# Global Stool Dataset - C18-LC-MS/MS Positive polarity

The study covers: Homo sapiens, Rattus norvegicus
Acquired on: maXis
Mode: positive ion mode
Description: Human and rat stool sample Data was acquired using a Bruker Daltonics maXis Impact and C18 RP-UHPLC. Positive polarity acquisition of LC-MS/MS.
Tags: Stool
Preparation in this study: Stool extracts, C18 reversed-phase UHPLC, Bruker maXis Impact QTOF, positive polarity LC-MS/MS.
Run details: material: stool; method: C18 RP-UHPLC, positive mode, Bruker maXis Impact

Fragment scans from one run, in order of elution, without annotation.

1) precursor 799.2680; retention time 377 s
111.0393 -- 49
147.0443 -- 53
165.0181 -- 53
166.0864 -- 100
173.0735 -- 54
191.0353 -- 76
257.0773 -- 58
289.1582 -- 78
303.1077 -- 81
329.0881 -- 55
330.0955 -- 176
331.1067 -- 89
343.0986 -- 74
359.0981 -- 147
360.1041 -- 53
392.1695 -- 58
445.0875 -- 53
451.1099 -- 63
468.2113 -- 77
657.1796 -- 87
658.1844 -- 72
674.1922 -- 115
675.1923 -- 723
675.2838 -- 83
676.1964 -- 413
677.1969 -- 149
764.2977 -- 50
799.2692 -- 999

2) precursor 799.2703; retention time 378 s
123.0415 -- 109
149.0569 -- 105
163.0722 -- 113
166.0828 -- 161
179.0979 -- 112
182.0819 -- 128
191.0336 -- 134
291.1721 -- 109
303.1179 -- 105
304.1160 -- 121
328.0773 -- 116
329.0868 -- 203
330.1015 -- 382
331.0971 -- 129
353.2210 -- 133
359.0948 -- 139
467.1972 -- 112
468.2047 -- 123
631.1729 -- 107
658.1772 -- 138
674.1913 -- 125
675.1913 -- 806
675.3153 -- 109
676.1986 -- 516
676.3119 -- 160
677.1948 -- 157
678.1996 -- 104
799.2672 -- 999

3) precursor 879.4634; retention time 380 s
507.2350 -- 60
508.2440 -- 78
631.3116 -- 995
632.3151 -- 437
633.3232 -- 229
634.3250 -- 52
754.3755 -- 40
755.3849 -- 81
756.3914 -- 48
879.4634 -- 999

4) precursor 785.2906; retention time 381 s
166.0858 -- 59
304.1163 -- 47
328.0795 -- 215
329.0858 -- 117
330.0959 -- 999
331.0995 -- 219
332.1063 -- 74
358.0928 -- 115
359.0998 -- 81
360.1023 -- 49
427.1832 -- 67
453.1653 -- 201
454.1645 -- 55
628.1795 -- 57
629.1865 -- 52
630.1918 -- 73
641.1849 -- 53
642.1865 -- 56
659.1971 -- 79
660.2102 -- 107
661.2094 -- 90
662.2219 -- 149
753.2647 -- 357
754.2704 -- 177
755.2744 -- 55
765.2647 -- 47
783.2746 -- 197
785.2905 -- 185

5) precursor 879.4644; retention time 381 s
507.2359 -- 72
508.2415 -- 66
631.3110 -- 863
632.3155 -- 403
633.3201 -- 144
755.3873 -- 84
756.3887 -- 43
879.4648 -- 999

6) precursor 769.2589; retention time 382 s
124.0753 -- 32
166.0871 -- 31
303.1097 -- 85
312.0819 -- 36
328.0786 -- 196
329.0876 -- 146
330.0960 -- 999
331.0984 -- 202
332.1028 -- 62
358.0926 -- 133
359.0909 -- 32
453.1636 -- 280
454.1675 -- 73
479.1137 -- 49
480.1259 -- 92
481.1418 -- 80
614.1635 -- 43
626.1664 -- 35
627.1757 -- 33
644.1744 -- 53
645.1821 -- 133
646.1891 -- 128
647.1935 -- 45
648.2061 -- 94
739.2492 -- 34
751.2346 -- 36
752.2469 -- 37
769.2573 -- 517

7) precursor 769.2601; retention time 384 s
166.0837 -- 62
209.1231 -- 69
301.1485 -- 56
303.1144 -- 72
303.1717 -- 57
304.1157 -- 94
328.0805 -- 198
329.0861 -- 130
330.0957 -- 999
331.1004 -- 279
358.0887 -- 125
359.1037 -- 70
427.1904 -- 93
453.1632 -- 363
454.1605 -- 61
480.1252 -- 172
481.1333 -- 88
614.1635 -- 71
627.1679 -- 59
628.1674 -- 108
628.1791 -- 60
645.1744 -- 139
645.1811 -- 66
646.1865 -- 225
647.1900 -- 58
648.2031 -- 126
751.2317 -- 60
769.2554 -- 573

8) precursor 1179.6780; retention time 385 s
141.0542 -- 307
143.0747 -- 282
155.0699 -- 999
173.1294 -- 340
189.1652 -- 254
191.0892 -- 310
191.1757 -- 429
201.1656 -- 335
235.1310 -- 346
239.1764 -- 298
259.1661 -- 260
391.2958 -- 617
409.3080 -- 544
419.2916 -- 242
420.2971 -- 238
435.2871 -- 450
437.3033 -- 878
438.3027 -- 265
451.2848 -- 355
453.2954 -- 519
454.2997 -- 305
455.3123 -- 793
471.3071 -- 260
473.3153 -- 287
481.2935 -- 979
483.3087 -- 288
499.2992 -- 301
771.2769 -- 240

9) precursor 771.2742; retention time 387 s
121.0302 -- 57
166.0827 -- 89
180.1001 -- 42
289.1523 -- 83
303.1115 -- 46
303.1653 -- 109
328.0811 -- 182
329.0885 -- 149
330.0954 -- 999
331.0993 -- 186
332.1039 -- 70
358.0947 -- 134
427.1855 -- 67
453.1645 -- 192
454.1703 -- 67
481.1349 -- 131
605.2101 -- 50
606.2036 -- 49
607.2079 -- 48
629.1859 -- 51
645.1823 -- 66
646.1885 -- 351
647.1950 -- 218
648.2055 -- 250
649.2108 -- 76
753.2695 -- 51
769.2645 -- 140
771.2717 -- 436

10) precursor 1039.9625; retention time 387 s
137.0590 -- 265
155.0691 -- 999
166.0931 -- 237
173.0783 -- 364
180.0968 -- 263
191.0855 -- 224
205.0685 -- 237
205.1116 -- 312
229.1178 -- 273
231.1109 -- 276
242.0736 -- 222
244.1247 -- 265
255.1134 -- 222
261.1622 -- 215
302.1590 -- 254
319.1089 -- 260
327.1245 -- 248
345.1917 -- 233
586.2772 -- 243
612.2582 -- 209
784.8790 -- 209
810.8595 -- 291
886.8497 -- 215
918.4525 -- 239
932.2812 -- 220
1025.9442 -- 228
1038.4244 -- 209
1039.9746 -- 323

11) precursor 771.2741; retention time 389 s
95.0517 -- 58
149.0862 -- 59
166.0857 -- 122
180.0987 -- 82
289.1540 -- 90
303.1677 -- 78
304.1180 -- 71
328.0798 -- 207
329.0840 -- 64
330.0976 -- 999
331.0996 -- 214
358.0890 -- 221
359.0870 -- 66
361.2890 -- 79
427.1754 -- 85
453.1623 -- 288
454.1737 -- 57
480.1298 -- 78
481.1312 -- 70
605.2281 -- 74
627.1702 -- 64
645.1865 -- 143
646.1909 -- 444
647.1960 -- 126
648.2031 -- 158
649.2048 -- 80
769.2556 -- 364
771.2692 -- 255

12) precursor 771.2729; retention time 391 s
166.0861 -- 67
180.1027 -- 62
289.1557 -- 231
290.1537 -- 74
302.1012 -- 53
303.1067 -- 54
328.0791 -- 220
329.0887 -- 109
330.0970 -- 799
331.1001 -- 175
358.0902 -- 69
359.0879 -- 81
361.2864 -- 55
453.1626 -- 183
480.1257 -- 76
481.1288 -- 63
485.1269 -- 53
605.2173 -- 62
628.1815 -- 82
629.1550 -- 56
644.1808 -- 60
645.1790 -- 101
646.1912 -- 999
647.1950 -- 293
648.2028 -- 358
649.2119 -- 87
769.2587 -- 302
771.2631 -- 222

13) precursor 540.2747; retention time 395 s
102.0679 -- 34
103.0393 -- 37
137.0628 -- 81
138.0924 -- 33
162.1122 -- 999
163.1138 -- 132
166.0853 -- 46
187.0671 -- 36
201.1629 -- 33
276.1395 -- 36
301.1528 -- 38
337.1578 -- 76
353.2448 -- 32
379.1632 -- 57
443.1931 -- 53
481.2012 -- 71
482.2073 -- 116
486.3127 -- 32
497.2063 -- 38
521.2789 -- 31

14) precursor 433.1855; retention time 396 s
257.0443 -- 41
285.0393 -- 585
286.0424 -- 120
323.0897 -- 31
341.1013 -- 999
342.1046 -- 240
397.1634 -- 72

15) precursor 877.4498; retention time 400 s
155.0702 -- 47
301.1515 -- 42
325.1188 -- 31
368.1845 -- 31
465.2195 -- 38
466.2374 -- 41
467.2263 -- 39
507.2364 -- 70
508.2400 -- 48
512.2755 -- 33
513.2846 -- 47
557.2755 -- 39
586.2777 -- 39
629.2975 -- 923
630.2973 -- 383
631.3121 -- 473
632.3099 -- 143
636.3542 -- 38
638.3690 -- 59
680.3391 -- 47
681.3539 -- 32
738.2188 -- 35
752.3714 -- 30
753.3740 -- 137
754.3772 -- 96
755.3855 -- 158
756.3865 -- 61
877.4489 -- 999

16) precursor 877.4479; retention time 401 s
155.0698 -- 31
507.2419 -- 58
508.2434 -- 33
585.3087 -- 39
586.2722 -- 39
587.2786 -- 32
629.2965 -- 994
630.2998 -- 378
631.3110 -- 348
632.3188 -- 96
681.3377 -- 30
752.3691 -- 55
753.3704 -- 160
754.3757 -- 92
755.3897 -- 128
756.3874 -- 40
877.4508 -- 999

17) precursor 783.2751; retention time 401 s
166.0866 -- 49
302.1003 -- 43
303.1100 -- 101
328.0808 -- 382
329.0874 -- 181
330.0970 -- 999
331.1003 -- 203
332.1086 -- 67
358.0923 -- 177
359.0989 -- 60
427.1855 -- 81
453.1644 -- 452
454.1687 -- 129
479.1227 -- 49
480.1293 -- 132
481.1333 -- 83
628.1813 -- 65
640.1789 -- 42
641.1901 -- 110
642.1921 -- 75
658.1884 -- 60
659.1981 -- 262
660.2047 -- 203
661.2078 -- 61
753.2656 -- 96
754.2733 -- 48
765.2628 -- 56
783.2763 -- 804

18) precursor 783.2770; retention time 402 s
166.0861 -- 35
303.1091 -- 79
304.1162 -- 38
328.0809 -- 321
329.0867 -- 179
330.0973 -- 999
331.0999 -- 203
332.1068 -- 45
358.0906 -- 148
359.0954 -- 58
360.1069 -- 35
427.1855 -- 86
453.1653 -- 339
454.1675 -- 109
480.1283 -- 111
481.1355 -- 61
586.1723 -- 38
628.1781 -- 61
641.1873 -- 69
642.1953 -- 62
658.1913 -- 56
659.1982 -- 213
660.2058 -- 182
661.2057 -- 65
753.2622 -- 68
754.2664 -- 34
765.2619 -- 50
783.2762 -- 732

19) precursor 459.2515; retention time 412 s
102.0886 -- 38
103.0367 -- 37
145.1012 -- 34
161.1320 -- 30
162.1116 -- 999
163.1143 -- 97
245.1547 -- 36
298.1464 -- 68
316.1572 -- 65
353.1033 -- 51
385.1225 -- 47
385.3070 -- 44
392.1302 -- 46
400.1797 -- 103
425.1598 -- 74

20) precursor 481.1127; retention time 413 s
102.0899 -- 40
103.0385 -- 38
123.0418 -- 32
133.0280 -- 34
133.1041 -- 41
137.0605 -- 88
148.0549 -- 39
149.0607 -- 58
161.0564 -- 36
162.0664 -- 75
162.1114 -- 999
163.1148 -- 90
253.1924 -- 36
273.0394 -- 78
286.0500 -- 31
301.0338 -- 73
302.0394 -- 70
303.0459 -- 36
322.1420 -- 57
339.0495 -- 49
340.1659 -- 48
424.1788 -- 108
431.0740 -- 69
432.0866 -- 33
451.0998 -- 75
463.1009 -- 166
464.1033 -- 47
481.1140 -- 114

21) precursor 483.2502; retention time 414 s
103.0399 -- 37
119.0576 -- 40
133.0271 -- 40
147.0786 -- 39
148.0540 -- 39
161.0643 -- 36
162.0668 -- 57
162.1116 -- 999
163.1137 -- 127
177.0538 -- 42
245.0504 -- 50
286.0789 -- 36
301.0348 -- 85
302.0396 -- 44
303.0482 -- 44
304.0609 -- 41
313.0305 -- 46
322.1452 -- 64
324.1507 -- 46
339.0554 -- 36
340.1536 -- 36
403.0782 -- 38
411.2905 -- 38
424.1762 -- 145
425.1783 -- 53
451.0957 -- 44
463.1017 -- 104
481.1111 -- 97

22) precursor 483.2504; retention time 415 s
102.0912 -- 54
130.0366 -- 53
131.0524 -- 55
137.0575 -- 66
145.0998 -- 62
161.0949 -- 58
162.0658 -- 74
162.1119 -- 999
163.0759 -- 66
163.1171 -- 179
171.0872 -- 63
177.1670 -- 58
180.1034 -- 56
187.1111 -- 63
243.1028 -- 58
280.1337 -- 59
287.1167 -- 59
288.1904 -- 56
301.0320 -- 68
302.0331 -- 55
311.0502 -- 62
339.0545 -- 57
343.1559 -- 57
424.1798 -- 89
451.1016 -- 70
463.0958 -- 139
464.1048 -- 75
481.1128 -- 200

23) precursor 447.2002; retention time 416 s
299.0545 -- 107
337.1056 -- 103
355.1177 -- 999
356.1198 -- 209
357.1247 -- 32
411.1791 -- 56

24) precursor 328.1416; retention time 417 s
129.0773 -- 150
137.0479 -- 125
161.1353 -- 125
200.0491 -- 134
201.1302 -- 196
206.0624 -- 130
208.0950 -- 999
209.1073 -- 170
215.1095 -- 302
223.1099 -- 278
229.0999 -- 322
231.0293 -- 188
238.1095 -- 483
239.1147 -- 386
245.1182 -- 299
247.1092 -- 124
250.1015 -- 130
257.0381 -- 331
268.0850 -- 211
268.1174 -- 595
268.1772 -- 159
269.0862 -- 164
273.0374 -- 182
275.1282 -- 217
280.1237 -- 187
280.2955 -- 153
298.1288 -- 684
311.0899 -- 143

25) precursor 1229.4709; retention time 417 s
133.0923 -- 37
141.0575 -- 80
155.0682 -- 331
159.0620 -- 46
173.0791 -- 73
185.0836 -- 47
191.0920 -- 80
199.0921 -- 44
205.1046 -- 74
213.1172 -- 60
231.1235 -- 38
235.1166 -- 39
249.1311 -- 69
329.0920 -- 39
330.0977 -- 137
331.1064 -- 46
331.1461 -- 55
345.1472 -- 37
358.0890 -- 69
365.2290 -- 37
453.1641 -- 98
658.2032 -- 44
659.2010 -- 104
660.2047 -- 78
783.2753 -- 999
784.2774 -- 479
785.2803 -- 150
786.2860 -- 39

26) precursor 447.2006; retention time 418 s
299.0536 -- 121
337.1060 -- 83
355.1169 -- 999
356.1203 -- 248
357.1219 -- 35
411.1769 -- 75

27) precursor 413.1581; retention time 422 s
119.0875 -- 79
133.0987 -- 84
137.0563 -- 204
145.1057 -- 78
157.1036 -- 80
159.1189 -- 84
165.0150 -- 122
197.1260 -- 74
285.0404 -- 999
285.1099 -- 85
286.0394 -- 202
287.0482 -- 129
299.0614 -- 99
319.1055 -- 86
321.0775 -- 105
337.0981 -- 105
338.0789 -- 108
339.0816 -- 195
341.1006 -- 223
342.0981 -- 197
343.1434 -- 74
355.1144 -- 388
355.2116 -- 76
356.1208 -- 118
356.2624 -- 116
357.0924 -- 184
358.1064 -- 115
411.2741 -- 128

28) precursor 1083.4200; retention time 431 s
141.0538 -- 178
155.0689 -- 707
156.0712 -- 222
159.0627 -- 175
173.0814 -- 190
191.0908 -- 157
199.0982 -- 143
205.1046 -- 228
213.1163 -- 131
235.1111 -- 135
465.1656 -- 153
505.1653 -- 185
506.1759 -- 181
628.2339 -- 189
630.2438 -- 344
631.2484 -- 143
753.3090 -- 172
765.2716 -- 175
795.2716 -- 999
796.2703 -- 556
797.2751 -- 233
835.2709 -- 142
836.2778 -- 128
958.3306 -- 163
959.3365 -- 127
960.3550 -- 132
961.3386 -- 128
1083.4249 -- 965

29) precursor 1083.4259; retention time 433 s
99.0416 -- 107
141.0575 -- 205
155.0703 -- 504
173.0808 -- 276
191.0883 -- 217
199.0943 -- 134
205.1101 -- 99
213.1090 -- 116
291.1591 -- 156
301.1614 -- 120
465.1651 -- 162
505.1574 -- 174
506.1571 -- 100
628.2328 -- 130
630.2426 -- 259
631.2448 -- 99
671.1934 -- 111
672.1874 -- 141
754.3085 -- 152
765.2490 -- 142
795.2754 -- 771
796.2852 -- 367
797.2778 -- 205
836.2722 -- 139
959.3328 -- 159
960.3591 -- 188
961.3605 -- 110
1083.4272 -- 999

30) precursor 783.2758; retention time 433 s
135.1157 -- 39
147.1167 -- 42
149.1302 -- 47
161.1325 -- 60
163.1472 -- 30
175.1490 -- 48
181.1224 -- 42
187.1478 -- 41
201.1631 -- 35
207.1366 -- 42
215.1788 -- 50
247.1684 -- 92
261.1849 -- 33
275.1993 -- 48
289.1525 -- 58
321.2557 -- 41
328.0829 -- 46
330.0945 -- 93
339.2661 -- 114
340.2719 -- 31
355.2621 -- 36
357.2785 -- 999
358.2805 -- 217
373.2732 -- 38
453.1661 -- 43
660.2028 -- 46
783.2775 -- 67

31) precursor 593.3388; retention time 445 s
124.0760 -- 124
180.1040 -- 999
181.1054 -- 220
303.1724 -- 785
304.1737 -- 178
343.1659 -- 197
344.1721 -- 160
468.2493 -- 122
469.2513 -- 43

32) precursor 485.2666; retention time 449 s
162.1118 -- 999
163.1144 -- 116
324.1629 -- 79
342.1725 -- 42
426.1952 -- 112

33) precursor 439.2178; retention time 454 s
135.0827 -- 137
141.0567 -- 130
145.0975 -- 126
147.1205 -- 135
149.1348 -- 93
151.0746 -- 136
167.1014 -- 139
173.1335 -- 117
175.1487 -- 109
189.1289 -- 106
199.1514 -- 101
235.0840 -- 93
244.0901 -- 156
244.1298 -- 103
255.2225 -- 137
284.0162 -- 116
299.0450 -- 132
321.0874 -- 96
355.1186 -- 999
369.0952 -- 178
369.1317 -- 124
394.2379 -- 198
395.2439 -- 104
411.1733 -- 134
421.3172 -- 160
423.1488 -- 101
424.1501 -- 117
437.2966 -- 96

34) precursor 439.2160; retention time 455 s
126.0938 -- 43
141.0521 -- 49
143.0709 -- 70
155.0732 -- 103
159.0629 -- 52
159.1141 -- 77
173.1329 -- 50
193.1182 -- 48
201.1302 -- 52
205.1089 -- 57
213.1617 -- 51
229.1093 -- 64
271.0594 -- 49
272.0654 -- 41
284.0287 -- 43
297.0362 -- 49
299.0543 -- 173
311.0507 -- 57
337.1078 -- 53
338.1748 -- 130
355.1168 -- 999
365.1091 -- 43
367.1158 -- 70
369.1019 -- 79
394.2329 -- 42
405.1404 -- 54
411.1780 -- 76
423.1301 -- 72

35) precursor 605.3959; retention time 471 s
180.1005 -- 111
190.1766 -- 87
215.1755 -- 136
303.1736 -- 98
309.2571 -- 429
310.2598 -- 120
317.1476 -- 103
337.2472 -- 162
338.2642 -- 100
355.2613 -- 508
356.2626 -- 211
373.2754 -- 274
392.2458 -- 677
392.7491 -- 425
393.7466 -- 118
401.2548 -- 999
401.7513 -- 576
402.2558 -- 247
402.7678 -- 118
410.2563 -- 389
410.7595 -- 239
411.2189 -- 107
411.2534 -- 129
413.2633 -- 118
429.2307 -- 274
447.2378 -- 293
448.2373 -- 224
464.2144 -- 118

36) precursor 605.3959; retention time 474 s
180.1022 -- 543
241.2053 -- 220
245.1483 -- 285
309.2598 -- 436
313.1537 -- 239
355.2659 -- 498
371.2521 -- 273
373.2712 -- 270
392.2465 -- 214
392.7426 -- 252
400.2467 -- 990
400.7463 -- 410
401.2408 -- 354
401.7556 -- 340
409.2476 -- 999
409.7509 -- 778
410.2533 -- 410
410.7536 -- 327
411.2512 -- 413
418.2536 -- 399
418.7608 -- 391
419.2585 -- 249
426.2505 -- 579
426.7597 -- 387
427.2136 -- 304
445.2274 -- 567
447.2526 -- 380
463.2595 -- 256

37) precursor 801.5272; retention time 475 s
411.2511 -- 999
412.2538 -- 275
413.2653 -- 369
414.2682 -- 95

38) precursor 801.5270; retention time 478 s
355.2620 -- 31
373.2714 -- 53
391.2843 -- 55
411.2509 -- 999
412.2541 -- 299
413.2659 -- 694
414.2687 -- 161

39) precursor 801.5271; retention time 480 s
373.2719 -- 63
391.2829 -- 64
392.2869 -- 31
411.2499 -- 999
412.2526 -- 288
413.2653 -- 867
414.2681 -- 174
415.2743 -- 33

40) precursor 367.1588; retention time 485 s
91.0596 -- 87
99.0481 -- 96
109.1054 -- 96
119.0459 -- 120
133.1007 -- 88
141.9791 -- 105
145.0271 -- 393
146.0323 -- 141
149.0578 -- 210
151.0759 -- 134
152.0422 -- 92
155.0712 -- 154
156.9439 -- 104
161.1452 -- 91
163.0356 -- 85
168.0920 -- 87
177.0535 -- 999
178.0514 -- 141
201.1413 -- 88
231.1747 -- 91
239.0748 -- 87
253.0850 -- 184
284.2471 -- 91
285.1122 -- 195
299.1874 -- 87
311.0468 -- 87
311.2299 -- 89
313.0983 -- 101

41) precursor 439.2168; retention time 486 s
109.0991 -- 88
110.0639 -- 77
119.0834 -- 111
124.0728 -- 217
143.0695 -- 94
151.0773 -- 73
155.0676 -- 199
161.1317 -- 88
166.0854 -- 286
175.1435 -- 86
180.0969 -- 75
189.1581 -- 115
241.1932 -- 107
297.2636 -- 81
298.0381 -- 86
301.1621 -- 83
307.1129 -- 76
313.0683 -- 183
315.0889 -- 92
327.0518 -- 111
343.1627 -- 271
352.1175 -- 87
367.1161 -- 81
369.1320 -- 999
370.1289 -- 282
383.1129 -- 97
385.1264 -- 177
423.1714 -- 92

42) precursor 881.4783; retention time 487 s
99.0418 -- 34
125.0937 -- 40
143.1036 -- 103
155.0698 -- 62
180.1023 -- 42
301.1553 -- 170
302.1543 -- 57
303.1707 -- 71
342.1631 -- 38
343.1638 -- 399
344.1681 -- 98
426.2368 -- 110
454.2310 -- 109
455.2293 -- 56
466.2333 -- 444
467.2339 -- 189
507.2354 -- 55
508.2411 -- 131
509.2507 -- 64
591.3138 -- 101
592.3240 -- 60
631.3114 -- 126
632.3165 -- 115
633.3232 -- 46
756.3951 -- 999
757.4007 -- 425
758.4030 -- 179
759.4047 -- 58

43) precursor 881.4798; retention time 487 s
125.0931 -- 31
141.0547 -- 41
143.1048 -- 58
155.0693 -- 114
180.0986 -- 44
301.1539 -- 148
303.1709 -- 41
331.1722 -- 31
343.1656 -- 534
344.1673 -- 87
426.2424 -- 87
454.2334 -- 89
455.2392 -- 30
466.2318 -- 635
467.2346 -- 168
468.2398 -- 47
507.2363 -- 50
508.2433 -- 228
509.2472 -- 71
591.3179 -- 111
592.3240 -- 46
631.3088 -- 205
632.3163 -- 96
633.3229 -- 41
756.3956 -- 999
757.4025 -- 404
758.4061 -- 176
759.4064 -- 37

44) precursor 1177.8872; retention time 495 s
141.0536 -- 40
155.0687 -- 181
156.0735 -- 32
173.0799 -- 43
191.0903 -- 36
199.0956 -- 31
205.1059 -- 42
213.1095 -- 43
339.2695 -- 50
357.2781 -- 999
358.2801 -- 287
359.2825 -- 33
375.2894 -- 111
376.2909 -- 38

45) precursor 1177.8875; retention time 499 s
339.2681 -- 131
340.2710 -- 37
357.2826 -- 999
358.2834 -- 718
359.2847 -- 71
375.2899 -- 489
376.2924 -- 98
393.2997 -- 45
767.5826 -- 59
768.5848 -- 30
785.5952 -- 273
786.5970 -- 197
787.5980 -- 39

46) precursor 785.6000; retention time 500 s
135.1165 -- 45
149.1324 -- 35
161.1323 -- 40
163.1479 -- 33
167.1066 -- 32
175.1478 -- 51
181.1220 -- 44
189.1631 -- 46
195.1379 -- 90
201.1636 -- 33
207.1375 -- 35
215.1794 -- 101
221.1532 -- 77
229.1944 -- 55
243.2106 -- 73
247.1689 -- 66
261.1848 -- 41
275.2003 -- 51
321.2573 -- 87
339.2683 -- 271
340.2716 -- 71
357.2843 -- 999
357.9013 -- 40
358.2838 -- 899
359.2853 -- 94
375.2897 -- 107
376.2924 -- 34

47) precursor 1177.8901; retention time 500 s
195.1378 -- 38
215.1788 -- 33
243.2096 -- 33
321.2574 -- 34
339.2685 -- 229
340.2711 -- 59
357.2841 -- 999
357.9019 -- 47
358.2841 -- 880
359.2852 -- 112
375.2906 -- 640
376.2928 -- 146
393.2996 -- 56
767.5834 -- 64
768.5877 -- 33
785.5965 -- 255
786.5983 -- 209
787.5986 -- 39

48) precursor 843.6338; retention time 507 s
145.1009 -- 35
155.0705 -- 42
159.1158 -- 36
357.2796 -- 164
358.2802 -- 37
365.3206 -- 44
379.2962 -- 36
383.3261 -- 46
395.2906 -- 42
397.3098 -- 999
398.3113 -- 300
399.3140 -- 48
415.3195 -- 649
416.3240 -- 191
417.3262 -- 40

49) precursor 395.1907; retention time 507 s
99.0454 -- 75
105.0708 -- 63
107.0848 -- 54
127.0774 -- 71
133.1018 -- 99
135.1181 -- 97
143.0839 -- 51
147.1144 -- 75
149.1304 -- 76
155.0690 -- 156
156.0741 -- 52
161.1340 -- 49
163.1102 -- 56
173.0809 -- 79
189.1656 -- 75
195.1367 -- 90
215.1796 -- 60
229.1961 -- 59
285.0379 -- 999
286.0445 -- 108
309.0747 -- 65
337.0686 -- 232
338.0769 -- 75
341.1030 -- 224
342.1069 -- 89
357.2772 -- 194
393.1330 -- 129
393.2526 -- 75

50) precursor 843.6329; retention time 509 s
213.1602 -- 31
287.1965 -- 38
357.2767 -- 124
358.2797 -- 38
379.3000 -- 40
395.2917 -- 97
396.2945 -- 45
397.3099 -- 999
398.3111 -- 294
413.3032 -- 90
414.3058 -- 32
415.3199 -- 584
416.3229 -- 156

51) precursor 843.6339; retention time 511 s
213.1638 -- 31
241.1948 -- 34
287.1980 -- 37
357.2787 -- 175
358.2802 -- 57
379.3002 -- 53
395.2959 -- 80
397.3094 -- 999
398.3127 -- 337
399.3153 -- 49
413.3041 -- 75
415.3206 -- 615
416.3224 -- 190
417.3268 -- 32
